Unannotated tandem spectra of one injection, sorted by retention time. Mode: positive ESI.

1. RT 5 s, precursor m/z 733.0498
115.0366(8); 131.0003(38); 149.0116(9); 377.0144(25); 602.0249(11);
622.0293(71); 623.0403(17); 644.0118(100); 713.9711(6)

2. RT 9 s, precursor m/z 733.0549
115.0365(19); 131.0018(32); 149.0103(14); 377.0180(16); 622.0264(82);
623.0333(10); 644.0046(100); 645.0069(7)

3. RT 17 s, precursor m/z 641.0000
140.0668(23); 602.0225(100); 603.0206(23)

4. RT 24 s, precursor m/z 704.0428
602.0238(9); 622.0392(3); 644.0093(100); 645.0172(14)

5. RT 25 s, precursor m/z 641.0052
455.9909(33); 602.0253(100); 622.0345(48)

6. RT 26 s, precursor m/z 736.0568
115.0378(13); 131.0026(18); 149.0130(11); 377.0164(22); 378.0048(5);
478.0024(4); 602.0146(8); 622.0277(58); 623.0255(13); 644.0120(100);
645.0146(13); 695.9734(5)

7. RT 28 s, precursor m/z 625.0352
331.9542(1); 393.9715(2); 413.9771(2); 415.9740(2); 455.9888(3);
475.9936(3); 477.9891(4); 540.0060(11); 541.0074(2); 558.0160(4);
622.0284(100); 623.0317(17)

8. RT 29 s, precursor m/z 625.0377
331.9542(2); 351.9593(1); 393.9710(3); 413.9779(2); 415.9735(2);
455.9868(2); 475.9939(3); 477.9890(5); 540.0058(13); 541.0090(2);
558.0164(4); 622.0284(100); 623.0315(17)

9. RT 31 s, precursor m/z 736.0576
112.9886(7); 131.0023(39); 149.0140(9); 602.0223(8); 622.0310(79);
623.0330(12); 644.0083(100); 645.0178(20)

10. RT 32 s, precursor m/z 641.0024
602.0263(100); 622.0246(37)

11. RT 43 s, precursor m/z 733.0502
115.0381(13); 131.0026(48); 149.0125(29); 377.0151(9); 602.0032(6);
622.0306(100); 623.0294(15); 624.0395(8); 644.0094(95); 645.0043(10)

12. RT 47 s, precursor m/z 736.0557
115.0366(6); 131.0027(25); 149.0124(9); 167.0215(6); 377.0152(13);
602.0327(4); 622.0323(47); 623.0281(12); 644.0107(100); 645.0193(17)

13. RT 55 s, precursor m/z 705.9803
602.0236(12); 622.0258(5); 644.0117(100); 645.0147(21); 685.9788(5);
705.9762(23)

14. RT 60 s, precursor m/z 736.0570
131.0024(27); 149.0131(10); 377.0143(22); 602.0216(5); 622.0316(75);
623.0263(9); 644.0103(100); 645.0201(16); 646.0204(5)

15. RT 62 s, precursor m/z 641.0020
582.0204(26); 602.0185(100); 603.0295(27)

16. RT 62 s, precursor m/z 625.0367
331.9538(1); 393.9712(3); 413.9768(2); 415.9725(2); 455.9877(2);
475.9955(3); 477.9891(4); 540.0065(12); 541.0092(2); 558.0154(4);
622.0287(100); 623.0317(17)

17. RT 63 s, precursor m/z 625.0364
331.9541(1); 351.9607(1); 393.9715(2); 413.9776(2); 415.9733(1);
455.9879(2); 475.9933(2); 477.9903(5); 540.0066(11); 541.0099(2);
558.0167(4); 622.0288(100); 623.0319(17)

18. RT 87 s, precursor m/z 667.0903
540.0093(10); 622.0299(100); 623.0251(11); 624.0356(3)

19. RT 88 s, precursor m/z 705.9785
582.0304(4); 583.0155(4); 602.0208(14); 622.0284(8); 644.0094(100);
645.0209(8); 646.0126(5); 705.9811(30)

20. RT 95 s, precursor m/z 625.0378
331.9545(1); 393.9718(2); 413.9771(1); 415.9724(1); 455.9875(2);
475.9938(2); 477.9895(4); 540.0063(11); 541.0085(1); 558.0166(4);
622.0286(100); 623.0317(18)

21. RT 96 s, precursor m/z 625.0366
331.9541(2); 393.9711(3); 413.9780(2); 415.9715(2); 455.9869(2);
475.9940(3); 477.9893(4); 540.0057(12); 541.0081(2); 558.0166(4);
622.0284(100); 623.0319(16)

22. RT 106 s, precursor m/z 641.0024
299.4834(29); 602.0220(100)

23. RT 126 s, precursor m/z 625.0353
331.9551(1); 393.9698(2); 413.9784(1); 415.9725(2); 455.9877(2);
475.9948(2); 477.9896(4); 540.0063(11); 541.0096(1); 558.0165(4);
622.0286(100); 623.0317(18)

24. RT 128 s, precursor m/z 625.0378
331.9551(1); 393.9703(3); 413.9774(1); 415.9735(2); 455.9872(2);
475.9957(3); 477.9890(4); 540.0063(12); 541.0087(2); 558.0172(4);
622.0288(100); 623.0318(17)

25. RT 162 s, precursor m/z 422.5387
131.0016(100); 149.0127(17); 288.9153(15); 295.1951(26)

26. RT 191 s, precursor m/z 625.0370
331.9535(1); 393.9714(2); 413.9778(2); 415.9734(2); 455.9887(2);
475.9936(3); 477.9902(4); 540.0060(12); 541.0079(1); 558.0164(4);
622.0284(100); 623.0317(18)

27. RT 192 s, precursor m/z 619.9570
125.9918(2); 269.9383(4); 274.9312(3); 287.9474(3); 289.9427(6);
290.9284(4); 291.9407(5); 309.9490(2); 311.9477(3); 329.9569(4);
331.9550(12); 333.9495(4); 349.9666(3); 351.9607(8); 352.9481(2);
353.9567(4); 371.9706(2); 373.9648(3); 391.9767(3); 393.9718(19);
395.9676(3); 411.9807(2); 413.9768(13); 414.9637(2); 415.9720(12);
416.9599(2); 455.9893(18); 457.9856(6); 475.9939(21); 476.9937(2);
477.9886(35); 478.9810(4); 540.0059(100); 541.0095(8); 558.0164(33);
559.0220(4)

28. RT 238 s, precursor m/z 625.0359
331.9552(1); 393.9725(3); 413.9770(2); 415.9731(2); 455.9872(2);
475.9941(3); 477.9893(4); 540.0063(12); 541.0095(2); 558.0167(4);
622.0288(100); 623.0320(17)

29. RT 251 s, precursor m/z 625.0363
331.9530(1); 393.9706(2); 413.9763(1); 415.9724(1); 455.9880(2);
475.9930(2); 477.9902(4); 540.0058(11); 541.0070(1); 558.0174(3);
622.0288(100); 623.0317(17)

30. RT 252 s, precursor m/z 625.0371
331.9539(1); 351.9605(1); 393.9709(2); 413.9768(2); 415.9742(2);
455.9878(2); 475.9935(2); 477.9900(4); 540.0062(12); 541.0093(1);
558.0182(4); 622.0287(100); 623.0319(17)

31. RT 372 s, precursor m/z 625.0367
331.9538(1); 393.9701(2); 413.9795(1); 415.9749(2); 455.9872(2);
475.9936(3); 477.9898(5); 540.0065(12); 541.0088(1); 558.0167(4);
622.0289(100); 623.0314(17)

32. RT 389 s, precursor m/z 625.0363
331.9538(1); 393.9715(2); 413.9765(2); 415.9724(2); 455.9884(2);
475.9939(3); 477.9897(5); 540.0058(12); 541.0082(2); 558.0175(4);
622.0286(100); 623.0312(17)

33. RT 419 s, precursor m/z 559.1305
82.9469(3); 184.8911(5); 283.0479(3); 559.1317(100)

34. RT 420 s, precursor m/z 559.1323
184.8881(4); 225.0417(3); 559.1315(100)

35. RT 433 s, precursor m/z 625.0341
331.9545(1); 351.9612(1); 393.9715(2); 413.9775(1); 415.9716(2);
455.9881(2); 475.9931(2); 477.9893(4); 540.0062(11); 541.0088(2);
558.0162(4); 622.0287(100); 623.0312(18)

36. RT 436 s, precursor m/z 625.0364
331.9550(1); 393.9712(2); 413.9787(1); 415.9739(2); 455.9867(2);
475.9951(3); 477.9899(4); 540.0059(11); 541.0099(1); 558.0168(3);
622.0287(100); 623.0320(17)

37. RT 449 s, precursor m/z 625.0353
331.9561(1); 393.9722(2); 413.9757(2); 415.9742(1); 455.9883(2);
475.9935(3); 477.9900(4); 540.0060(12); 541.0078(2); 558.0167(4);
622.0288(100); 623.0318(18)

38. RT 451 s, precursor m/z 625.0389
331.9545(1); 393.9710(2); 413.9775(1); 415.9738(1); 455.9901(2);
475.9939(2); 477.9904(5); 540.0060(11); 541.0094(2); 558.0171(4);
622.0287(100); 623.0320(18)

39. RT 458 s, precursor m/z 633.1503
283.0498(4); 346.7908(4); 357.0684(11); 633.1477(100)

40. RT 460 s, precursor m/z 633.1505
73.0486(1); 185.8904(1); 207.0353(1); 223.0628(2); 224.0649(1);
225.0556(3); 266.9971(1); 281.0548(2); 282.0486(1); 283.0482(1);
286.0131(1); 299.0634(2); 300.0616(2); 301.0620(1); 341.0188(1);
343.0179(1); 355.0723(1); 356.0713(1); 357.0698(3); 358.0710(2);
359.0481(1); 361.0182(2); 373.0977(1); 431.0839(1); 631.4704(1);
633.1497(100)

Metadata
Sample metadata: blank injection
